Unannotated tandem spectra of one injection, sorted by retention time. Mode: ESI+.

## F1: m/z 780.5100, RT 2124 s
- Low abundance [below 5%]: 752.515 751.511 721.440 681.524 597.436 495.232 439.207 438.203 397.196 358.238 340.228
- Less abundant [5-20%]: 762.499 761.494 639.499 514.248 513.243 512.241 342.308 341.305 341.229
- Abundant [above 20% of base peak]: 780.508 184.073

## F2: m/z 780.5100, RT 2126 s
- Low abundance [below 5%]: 763.763 495.359
- Less abundant [5-20%]: 761.671 752.674 737.700 682.725 681.633 680.587 657.613 639.009 514.457 513.386 512.409 496.388 439.320 389.370 342.288 341.330 184.027
- Abundant [above 20% of base peak]: 762.665 721.600 639.670

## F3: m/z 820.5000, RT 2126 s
- Low abundance [below 5%]: 777.465 759.459 697.503 661.480 509.194 341.304 266.284 186.077 173.081 164.008 146.981 125.000 104.107
- Less abundant [5-20%]: 761.471 679.489 185.077
- Abundant [above 20% of base peak]: 637.479 184.073

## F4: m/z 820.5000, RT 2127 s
- Low abundance [below 5%]: 788.716 786.712 776.712 762.642 759.550 722.688 720.620 654.431 582.454 536.359 518.500 296.159 266.287
- Less abundant [5-20%]: 784.750 777.580 697.689 679.593 637.672 184.068
- Abundant [above 20% of base peak]: 802.658 761.577 364.309

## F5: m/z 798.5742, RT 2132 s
- Low abundance [below 5%]: 764.616 754.696 739.673 738.607 737.563 656.608 638.452 613.597 540.422 530.252 389.296 315.185
- Less abundant [5-20%]: 762.624 658.555 639.596 558.386 407.256 392.330 183.997
- Abundant [above 20% of base peak]: 780.613 698.563 657.626

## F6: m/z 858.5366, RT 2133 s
- Less abundant [5-20%]: 826.640 804.689 799.673 798.693 770.705 752.598 699.578 683.633 681.601 678.680 668.524 599.595 590.487 548.371 341.412 184.068
- Abundant [above 20% of base peak]: 840.635 824.686 822.683 806.654 788.610 717.684

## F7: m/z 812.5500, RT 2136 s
- Low abundance [below 5%]: 769.738 712.687 653.758 652.631 611.542 374.372 343.386 341.277
- Less abundant [5-20%]: 795.762 780.780 776.745 754.711 752.587 735.679 629.703 364.371 184.046
- Abundant [above 20% of base peak]: 794.687 753.628 724.543 671.636 627.691

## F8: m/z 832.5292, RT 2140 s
- Less abundant [5-20%]: 780.740 773.744 672.578 657.669 655.730 647.648 646.561 642.641 628.702 562.545 439.537 392.377 184.069
- Abundant [above 20% of base peak]: 814.700 800.671 798.682 796.675 782.749 691.673 682.604 673.705 341.385

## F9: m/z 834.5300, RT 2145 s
- Less abundant [5-20%]: 791.618 784.859 747.765 746.895 736.571 716.666 693.743 690.539 684.728 378.361 343.351 341.409
- Abundant [above 20% of base peak]: 816.753 802.746 800.757 799.790 798.736 775.730 734.636 678.632 649.632 184.007

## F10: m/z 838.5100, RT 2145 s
- Low abundance [below 5%]: 778.496 732.421 609.410 595.328 542.316 390.277 164.008 120.966
- Less abundant [5-20%]: 795.479 780.510 779.479 777.461 750.429 715.516 707.388 679.491 345.203 341.304 204.040
- Abundant [above 20% of base peak]: 697.501 655.491 184.073

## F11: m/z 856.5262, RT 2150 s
- Less abundant [5-20%]: 813.747 804.836 779.755 768.744 696.794 681.734 663.751 655.641 628.545 491.514 425.469 184.040
- Abundant [above 20% of base peak]: 838.700 824.715 822.566 820.718 797.656 796.767 715.652 697.680 671.720 341.408

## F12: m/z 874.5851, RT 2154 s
- Less abundant [5-20%]: 857.802 842.778 839.621 838.679 824.793 822.754 815.728 733.681 714.698 708.701 689.664 662.550 622.609 594.602 566.521 506.566 392.404
- Abundant [above 20% of base peak]: 856.706 840.840 814.838 448.294 184.011

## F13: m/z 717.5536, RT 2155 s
- Low abundance [below 5%]: 709.222 701.664 686.653 682.586 667.931 659.780 658.645 640.637 630.791 629.954 616.669 576.679 532.629 510.033 476.414 465.446 452.319 432.928
- Less abundant [5-20%]: 700.675 184.115
- Abundant [above 20% of base peak]: 699.662 463.403

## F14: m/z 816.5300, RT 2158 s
- Low abundance [below 5%]: 784.690 772.765 764.616 762.543 757.653 742.735 676.647 674.693 639.753 586.585 548.283 425.394 391.430 341.400
- Less abundant [5-20%]: 782.712 780.764 657.687 407.351 392.361 184.047
- Abundant [above 20% of base peak]: 798.708 675.675

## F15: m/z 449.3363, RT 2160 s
- Low abundance [below 5%]: 417.337 390.429 323.353 321.380 276.334
- Less abundant [5-20%]: 433.426 432.441 419.860 403.484 397.858 393.345 392.169 391.413 389.443 379.458 365.448 349.434 337.414 335.159 295.324 279.218
- Abundant [above 20% of base peak]: 431.525

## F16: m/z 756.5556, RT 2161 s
- Low abundance [below 5%]: 738.065 720.598 697.633 656.576 516.310 500.411 498.415 496.443 393.364 375.316 367.310 364.350 293.262
- Less abundant [5-20%]: 738.710 615.615
- Abundant [above 20% of base peak]: 184.000

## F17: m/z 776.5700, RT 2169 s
- Low abundance [below 5%]: 759.617 756.849 744.680 740.632 734.738 733.694 679.561 676.544 653.625 646.419 636.557 591.799 536.259 510.324 508.547 505.493 492.422 341.356
- Less abundant [5-20%]: 635.608 617.611 183.987
- Abundant [above 20% of base peak]: 758.620

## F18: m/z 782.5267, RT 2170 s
- Low abundance [below 5%]: 750.695 746.771 739.634 724.729 684.770 659.765 658.718 623.730 516.503 515.575 514.409 498.414 482.478 392.396 391.384 390.451 375.386
- Less abundant [5-20%]: 723.662 544.463
- Abundant [above 20% of base peak]: 764.622 641.647 184.051

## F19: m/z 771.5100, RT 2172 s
- Low abundance [below 5%]: 754.748 740.954 727.613 713.622 711.804 679.739 648.848 647.591 612.640 586.679 389.299 185.160
- Less abundant [5-20%]: 735.696 712.718 683.581 673.675 365.424
- Abundant [above 20% of base peak]: 753.694 630.703 599.765 337.335 184.048

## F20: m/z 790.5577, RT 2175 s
- Low abundance [below 5%]: 773.577 650.670 649.709
- Less abundant [5-20%]: 754.717 690.650 605.756 184.022
- Abundant [above 20% of base peak]: 772.695 756.694

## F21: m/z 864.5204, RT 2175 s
- Low abundance [below 5%]: 267.268 264.136 227.127 171.065 155.010 151.112 142.027 133.100 124.075 123.117 109.101 95.085
- Less abundant [5-20%]: 805.497 485.347 395.315 310.310 173.081 99.044
- Abundant [above 20% of base peak]: 681.505 439.341 341.305 184.073

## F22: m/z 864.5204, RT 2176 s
- Low abundance [below 5%]: 821.695 804.766 712.532 634.498 557.464 511.535 465.471 264.123
- Less abundant [5-20%]: 846.628 805.640 723.615 706.574 626.444 580.402 562.509 529.519 453.417 395.459
- Abundant [above 20% of base peak]: 698.500 485.422 439.387 341.341

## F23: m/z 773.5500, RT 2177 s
- Low abundance [below 5%]: 756.807 754.813 737.776 713.640 660.730 503.074 497.573 496.534
- Less abundant [5-20%]: 632.713 185.040
- Abundant [above 20% of base peak]: 755.712 184.008

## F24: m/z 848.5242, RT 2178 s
- Low abundance [below 5%]: 663.490 439.344 225.112 219.086 151.112 151.074 146.982 129.054 105.070 99.043 95.085 95.050
- Less abundant [5-20%]: 789.495 716.428 707.521 392.292 341.304 294.316 201.076
- Abundant [above 20% of base peak]: 665.510 184.073 173.081

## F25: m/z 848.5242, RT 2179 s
- Less abundant [5-20%]: 816.726 812.643 805.588 716.572 682.628 663.610 636.607 630.527 616.563 610.489 602.517 580.434 564.455 477.498 457.302 183.992
- Abundant [above 20% of base peak]: 830.672 789.686 707.609 439.469 392.349 341.308

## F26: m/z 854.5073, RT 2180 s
- Less abundant [5-20%]: 811.469 653.474 627.326 585.319 559.302 529.346 527.372 503.275 461.324 341.303 334.066 279.023 262.045 247.035 219.003 145.998 120.966
- Abundant [above 20% of base peak]: 713.492 695.484 443.253 184.073 164.008

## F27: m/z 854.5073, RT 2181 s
- Low abundance [below 5%]: 837.798 818.730 800.675 758.552 682.625 667.588 559.406
- Less abundant [5-20%]: 822.709 796.648 795.663 794.703 793.607 775.607 731.623 695.650 670.578 669.636 668.519 570.244
- Abundant [above 20% of base peak]: 836.664 811.594 713.670

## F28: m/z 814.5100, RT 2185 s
- Low abundance [below 5%]: 674.564 390.388
- Less abundant [5-20%]: 797.752 795.842 780.735 778.753 771.666 770.707 753.617 737.726 726.633 725.639 655.700 629.770 594.493 461.309 341.413 184.031
- Abundant [above 20% of base peak]: 796.711 755.625 754.654 673.661

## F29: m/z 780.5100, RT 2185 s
- Low abundance [below 5%]: 682.535 681.529 639.497 514.252 495.234 438.203 395.315 342.243 341.230 340.228 323.220 322.216 125.000
- Less abundant [5-20%]: 762.500 761.495 513.245 512.240 439.207 342.308 341.305
- Abundant [above 20% of base peak]: 780.512 184.073

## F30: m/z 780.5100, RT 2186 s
- Low abundance [below 5%]: 744.682 737.738 680.604 657.701 656.650 495.318 494.478 422.360 391.396
- Less abundant [5-20%]: 763.681 761.769 721.622 682.765 514.384 513.399 512.378 496.356 389.344 342.421 184.044
- Abundant [above 20% of base peak]: 762.697 639.645

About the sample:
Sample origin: Papio anubis
MS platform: LTQ Orbitrap Velos (Thermo Scientific)
Preparation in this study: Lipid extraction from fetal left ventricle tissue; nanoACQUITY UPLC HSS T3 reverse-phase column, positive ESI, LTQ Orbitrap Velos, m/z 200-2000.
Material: fetal cardiac tissue
Study: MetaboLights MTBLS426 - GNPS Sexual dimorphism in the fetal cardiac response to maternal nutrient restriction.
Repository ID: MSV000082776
